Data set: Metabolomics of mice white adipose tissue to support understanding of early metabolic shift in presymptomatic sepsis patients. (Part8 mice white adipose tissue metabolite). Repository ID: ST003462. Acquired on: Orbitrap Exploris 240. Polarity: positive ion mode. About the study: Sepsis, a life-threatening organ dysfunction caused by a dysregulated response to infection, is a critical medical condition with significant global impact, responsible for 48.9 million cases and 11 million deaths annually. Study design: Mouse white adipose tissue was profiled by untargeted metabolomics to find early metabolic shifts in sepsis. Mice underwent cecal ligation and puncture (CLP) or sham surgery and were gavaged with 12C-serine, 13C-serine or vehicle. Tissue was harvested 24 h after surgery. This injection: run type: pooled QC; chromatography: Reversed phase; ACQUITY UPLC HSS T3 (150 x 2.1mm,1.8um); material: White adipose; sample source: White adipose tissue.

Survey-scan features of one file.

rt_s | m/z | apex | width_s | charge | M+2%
583 | 672.411 | 9.5e5 | 9 | 1 | 12
584 | 304.248 | 6.9e6 | 5 | 1 | 2
584 | 199.169 | 2.1e7 | 4 | 1 | 1
584 | 111.117 | 1.0e7 | 4 | 1 | -
585 | 444.362 | 9.2e5 | 4 | 1 | -
590 | 101.096 | 5.3e6 | 7 | - | -
591 | 73.065 | 6.1e6 | 3 | - | -
593 | 87.080 | 2.5e7 | 4 | - | -
594 | 72.081 | 4.5e6 | 16 | - | -
597 | 87.080 | 2.7e7 | 16 | - | -
597 | 73.065 | 6.4e6 | 12 | - | -
597 | 101.096 | 5.3e6 | 5 | - | -
600 | 463.131 | 1.7e6 | 4 | 1 | 24
602 | 101.096 | 5.4e6 | 7 | - | -
602 | 544.340 | 2.9e6 | 4 | 1 | 7
602 | 520.340 | 6.5e6 | 4 | 1 | 5
602 | 402.358 | 1.9e6 | 4 | 1 | -
603 | 272.258 | 1.4e6 | 5 | 1 | -
606 | 73.065 | 6.5e6 | 4 | - | -
606 | 101.096 | 5.3e6 | 5 | - | -
609 | 228.232 | 1.0e6 | 5 | 1 | -
615 | 520.340 | 1.1e6 | 4 | 1 | -
617 | 251.047 | 6.9e6 | 4 | 1 | -
617 | 101.096 | 5.5e6 | 15 | - | -
620 | 87.080 | 2.6e7 | 3 | - | -
624 | 73.065 | 6.2e6 | 5 | - | -
627 | 87.080 | 2.6e7 | 3 | - | -
635 | 87.080 | 2.7e7 | 14 | - | -
636 | 488.325 | 1.1e6 | 5 | 1 | -
638 | 73.065 | 6.4e6 | 4 | - | -
639 | 325.235 | 2.1e6 | 4 | 1 | -
639 | 303.253 | 9.8e5 | 5 | 1 | -
644 | 532.351 | 9.2e5 | 5 | 1 | -
646 | 87.080 | 2.7e7 | 3 | - | -
649 | 87.080 | 2.7e7 | 4 | - | -
652 | 73.065 | 6.6e6 | 11 | - | -
654 | 595.372 | 9.5e5 | 6 | 2 | -
656 | 573.358 | 9.8e5 | 6 | 2 | -
656 | 87.080 | 2.7e7 | 11 | - | -
656 | 698.264 | 9.6e5 | 97 | - | -
657 | 551.345 | 1.0e6 | 6 | 2 | -
662 | 677.335 | 1.5e6 | 110 | - | -
665 | 522.355 | 3.8e6 | 5 | 1 | 6
665 | 682.290 | 2.2e6 | 120 | - | -
665 | 101.096 | 5.4e6 | 91 | - | -
666 | 87.080 | 2.7e7 | 16 | - | -
667 | 391.284 | 3.2e6 | 12 | 1 | 4
667 | 413.266 | 9.4e5 | 12 | 1 | -
667 | 556.442 | 9.2e5 | 5 | 1 | -
669 | 512.416 | 1.1e6 | 5 | 1 | -
671 | 468.389 | 1.3e6 | 5 | 1 | -
671 | 275.258 | 2.1e6 | 5 | 1 | -
672 | 654.332 | 1.8e6 | 5 | 1 | 9
672 | 424.363 | 1.3e6 | 5 | 1 | 6
673 | 380.337 | 1.1e6 | 5 | 1 | -
674 | 319.284 | 1.1e6 | 5 | 1 | -
675 | 72.081 | 5.0e6 | 112 | - | -
685 | 87.080 | 2.7e7 | 15 | - | -
696 | 97.076 | 1.2e6 | 150 | - | -
697 | 73.065 | 6.5e6 | 11 | - | -
703 | 87.080 | 2.6e7 | 14 | - | -
703 | 73.065 | 6.3e6 | 3 | - | -
704 | 132.958 | 2.0e6 | 63 | - | -
704 | 371.316 | 1.2e6 | 12 | 1 | -
710 | 270.316 | 3.0e6 | 3 | - | -
715 | 440.410 | 1.4e6 | 6 | 1 | -
719 | 87.080 | 2.6e7 | 7 | - | -
723 | 73.065 | 6.1e6 | 3 | - | -
723 | 101.096 | 5.0e6 | 3 | - | -
725 | 101.096 | 5.1e6 | 4 | - | -
727 | 73.065 | 6.2e6 | 4 | - | -
730 | 72.081 | 4.4e6 | 20 | - | -
731 | 87.080 | 2.4e7 | 3 | - | -
731 | 256.263 | 4.2e6 | 6 | 1 | 2
733 | 73.065 | 6.3e6 | 7 | - | -
734 | 101.096 | 5.2e6 | 16 | - | -
740 | 87.080 | 2.7e7 | 4 | - | -
741 | 73.065 | 6.4e6 | 4 | - | -
744 | 87.080 | 2.5e7 | 5 | - | -
744 | 73.065 | 5.9e6 | 8 | - | -
746 | 87.080 | 2.6e7 | 7 | - | -
748 | 101.096 | 5.3e6 | 5 | - | -
759 | 101.096 | 5.2e6 | 12 | - | -
762 | 87.080 | 2.6e7 | 2 | - | -
763 | 87.080 | 2.5e7 | 3 | - | -
766 | 87.080 | 2.6e7 | 10 | - | -
768 | 73.065 | 5.7e6 | 4 | - | -
773 | 87.080 | 2.6e7 | 9 | - | -
774 | 73.065 | 5.9e6 | 3 | - | -
776 | 282.279 | 1.1e6 | 7 | 1 | -
781 | 87.080 | 2.7e7 | 9 | - | -
781 | 101.096 | 5.3e6 | 49 | - | -
781 | 353.266 | 1.0e7 | 7 | 1 | 3
781 | 331.284 | 7.2e6 | 6 | 1 | 3
781 | 73.065 | 6.4e6 | 13 | - | -
781 | 313.274 | 3.4e6 | 6 | 1 | 2
781 | 369.240 | 1.0e6 | 6 | 1 | -
782 | 348.311 | 1.2e6 | 7 | 1 | -
787 | 132.958 | 2.1e6 | 30 | - | -
794 | 73.065 | 6.0e6 | 3 | - | -
